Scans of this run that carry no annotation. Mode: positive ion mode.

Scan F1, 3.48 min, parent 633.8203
110.071:17 157.132:16 159.076:20 173.091:7 185.129:14 187.071:28 187.107:100 201.124:8 211.141:7 215.136:9 229.152:7 235.117:8 272.160:8 300.155:23 312.126:7 381.212:8 383.168:15 496.260:7

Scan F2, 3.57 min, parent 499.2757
99.042:52 116.070:53 125.060:61 129.102:79 133.084:50 136.075:100 146.059:57 155.071:90 156.077:48 177.112:53 187.109:77 195.121:57 201.121:47 215.138:64 243.129:56 287.145:50 497.234:88 499.271:49

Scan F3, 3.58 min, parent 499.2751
110.069:45 133.086:41 136.073:56 146.061:47 155.071:42 156.077:35 157.135:53 159.089:30 169.100:28 171.109:31 173.086:28 173.130:29 177.109:34 187.108:31 203.108:28 215.140:53 287.145:29 497.238:100

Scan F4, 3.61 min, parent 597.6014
120.081:28 126.031:59 136.076:27 147.113:44 157.133:100 185.128:41 187.107:44 215.139:32 219.109:31 229.117:34 268.166:26 271.129:43 284.161:27 296.159:51 340.150:58 347.231:31 358.160:45 376.171:28

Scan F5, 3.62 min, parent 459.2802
120.080:42 121.066:30 129.102:29 132.101:28 136.075:56 143.117:45 169.133:49 173.127:27 178.086:100 181.098:28 187.107:30 187.145:34 201.126:51 215.102:27 215.138:82 229.120:35 229.151:29 235.107:27

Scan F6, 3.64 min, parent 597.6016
120.081:88 126.031:100 129.102:76 136.077:78 147.113:61 157.134:70 187.106:66 201.124:59 215.138:53 229.120:81 231.079:68 242.150:60 245.112:77 249.122:61 271.127:52 296.160:68 340.145:50 358.160:57

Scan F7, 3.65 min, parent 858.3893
120.079:16 126.056:44 159.093:16 159.111:48 186.080:19 187.106:38 191.102:54 204.086:100 260.138:17 288.154:21 306.145:15 403.095:23 417.201:18 442.267:14 451.123:15 469.208:14 490.276:15 492.249:16

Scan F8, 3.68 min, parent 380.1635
150.036:6 170.083:27 171.068:3 171.085:4 176.051:3 177.048:55 178.050:5 203.064:100 204.049:18 205.057:5 306.090:5 324.100:7

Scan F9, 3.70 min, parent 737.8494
101.069:30 143.117:71 159.109:19 171.111:39 182.080:19 217.153:21 228.138:22 229.155:19 257.121:33 299.172:29 325.190:22 340.150:37 356.192:20 358.158:100 376.170:47 427.233:33 515.779:24 661.347:30

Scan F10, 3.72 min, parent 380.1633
150.037:6 170.083:25 171.070:4 171.085:3 176.053:4 177.047:59 178.050:6 179.044:4 187.143:4 203.063:100 204.050:19 205.057:5 306.089:4 324.102:7

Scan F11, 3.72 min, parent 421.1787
110.070:10 120.081:26 125.047:13 129.102:10 147.067:22 148.074:22 149.083:54 150.091:100 151.095:14 156.011:73 168.065:10 181.054:24 198.020:12 288.065:14 302.082:15 305.092:22 347.106:28 348.100:16

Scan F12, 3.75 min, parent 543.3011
120.079:35 125.059:20 133.085:57 155.070:30 173.082:17 177.114:25 183.145:21 211.142:20 215.139:18 227.101:37 229.153:21 257.091:17 272.162:28 275.138:31 312.191:17 340.188:30 403.094:100 541.261:42

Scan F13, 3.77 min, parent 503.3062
110.071:35 120.080:27 129.068:23 129.101:23 133.087:100 155.117:27 171.112:42 173.126:46 177.112:25 197.128:62 201.124:36 215.137:66 229.154:27 242.150:60 243.133:49 254.149:48 263.177:24 325.221:33

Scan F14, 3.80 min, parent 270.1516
103.054:8 107.048:4 131.049:11 132.056:22 134.060:5 140.031:3 148.076:11 149.082:35 150.087:7 164.028:9 166.029:3 168.012:3 179.050:4 181.055:14 196.078:100 197.081:15 198.076:6 210.055:3

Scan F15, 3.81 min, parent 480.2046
120.080:33 149.082:56 150.090:42 179.017:30 180.047:57 181.054:39 187.107:45 201.121:28 236.074:84 262.091:41 286.089:41 288.104:35 310.160:28 382.183:35 388.121:100 389.121:35 406.131:45 462.197:38

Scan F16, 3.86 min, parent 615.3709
136.074:17 141.102:24 159.091:21 169.096:31 173.126:12 187.109:31 187.143:53 197.128:28 211.145:13 215.136:42 229.122:13 270.144:16 288.154:100 289.157:16 298.178:22 316.186:17 340.183:13 411.262:13

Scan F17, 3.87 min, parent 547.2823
119.048:7 129.102:8 136.075:100 137.079:8 147.112:13 183.147:14 207.112:12 226.154:11 233.092:14 233.127:18 244.165:66 245.169:11 251.103:32 261.123:25 262.125:7 279.097:27 358.176:12 454.302:20

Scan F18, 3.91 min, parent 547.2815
119.049:10 129.102:10 133.085:33 136.075:100 137.079:13 147.112:13 177.111:17 183.149:11 226.155:8 233.092:17 233.128:27 244.165:59 245.165:8 251.101:35 261.123:30 279.097:27 358.175:11 454.298:22

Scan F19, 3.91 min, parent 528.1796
127.085:15 136.077:13 138.091:14 156.075:18 185.131:12 199.180:13 201.122:12 215.139:11 218.113:11 229.154:13 326.045:11 389.079:27 390.087:13 391.090:12 403.096:23 511.153:33 512.155:17 528.179:100

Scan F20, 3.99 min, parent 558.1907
116.071:4 120.081:6 124.076:7 136.076:5 138.091:12 182.082:6 183.086:4 184.072:4 184.094:5 187.109:4 203.103:4 215.139:7 229.152:6 385.085:8 403.096:100 404.100:16 405.099:8 421.108:6

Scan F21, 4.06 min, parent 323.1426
150.037:4 157.076:4 170.084:6 177.048:100 178.049:10 179.043:3 203.063:12 204.048:4 249.070:7 267.080:4

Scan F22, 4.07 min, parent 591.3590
110.071:43 123.043:20 129.065:19 133.086:100 136.074:26 153.051:27 163.033:33 167.088:19 177.109:68 187.108:33 201.122:24 215.138:31 229.155:46 235.113:23 247.112:20 263.097:21 263.143:23 354.181:21

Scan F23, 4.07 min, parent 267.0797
105.069:15 118.065:37 119.051:14 120.081:14 123.044:17 136.073:16 146.061:56 147.045:38 147.067:67 148.050:31 150.037:19 157.075:32 165.053:16 170.082:21 172.086:23 177.048:100 178.050:19 212.068:21

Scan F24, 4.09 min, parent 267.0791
118.065:50 119.049:20 130.060:13 136.076:19 146.060:86 147.043:49 147.066:100 148.070:16 165.048:15 165.122:14 170.083:19 177.049:37 195.049:15 197.056:18 201.139:14 203.059:15 214.079:16 230.142:15

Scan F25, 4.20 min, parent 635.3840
120.080:86 129.064:32 133.087:86 136.076:79 147.072:32 157.133:33 177.110:61 180.103:39 201.123:53 215.136:59 217.098:33 229.155:51 234.119:42 263.138:36 265.153:40 301.117:32 335.136:100 429.195:32

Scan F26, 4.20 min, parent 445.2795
126.091:14 133.064:16 166.085:12 180.101:36 183.078:15 193.097:9 195.112:22 207.112:10 208.120:11 221.127:41 222.131:8 249.159:10 262.167:8 276.206:21 320.195:20 321.204:100 322.206:23 445.280:59

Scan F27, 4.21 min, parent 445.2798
126.090:10 133.065:15 149.108:10 166.085:10 180.101:38 183.079:17 194.106:9 195.112:21 207.113:24 208.121:12 221.128:39 248.174:11 261.159:11 276.206:28 320.194:18 321.204:100 322.207:18 445.279:51

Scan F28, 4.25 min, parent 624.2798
120.080:11 130.066:5 132.101:9 173.055:4 175.086:5 201.121:5 217.096:6 234.123:23 247.128:7 260.087:11 262.116:6 282.143:5 359.169:6 410.203:5 477.987:6 525.229:8 540.003:17 622.028:100

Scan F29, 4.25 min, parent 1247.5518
234.124:11 262.119:10 359.167:28 360.176:8 410.201:8 525.227:19 596.262:10 671.313:13 683.299:7 855.340:8 857.372:11 889.386:9 944.412:10 986.441:100 987.439:51 988.448:16 1116.463:8 1247.555:91

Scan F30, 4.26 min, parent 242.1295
103.052:4 115.053:22 116.061:33 118.064:4 131.073:3 132.080:10 133.087:11 137.096:5 141.020:4 143.060:5 151.029:17 153.030:10 168.056:100 169.060:6 170.055:33 171.054:3 198.061:5 198.184:3

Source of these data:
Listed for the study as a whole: Homo sapiens, Rattus norvegicus
Mass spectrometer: maXis
Preparation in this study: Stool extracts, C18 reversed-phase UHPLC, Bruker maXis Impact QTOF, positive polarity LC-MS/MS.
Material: stool
Method: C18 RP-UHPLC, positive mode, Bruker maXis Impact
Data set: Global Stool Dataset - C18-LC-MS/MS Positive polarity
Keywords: Stool
Repository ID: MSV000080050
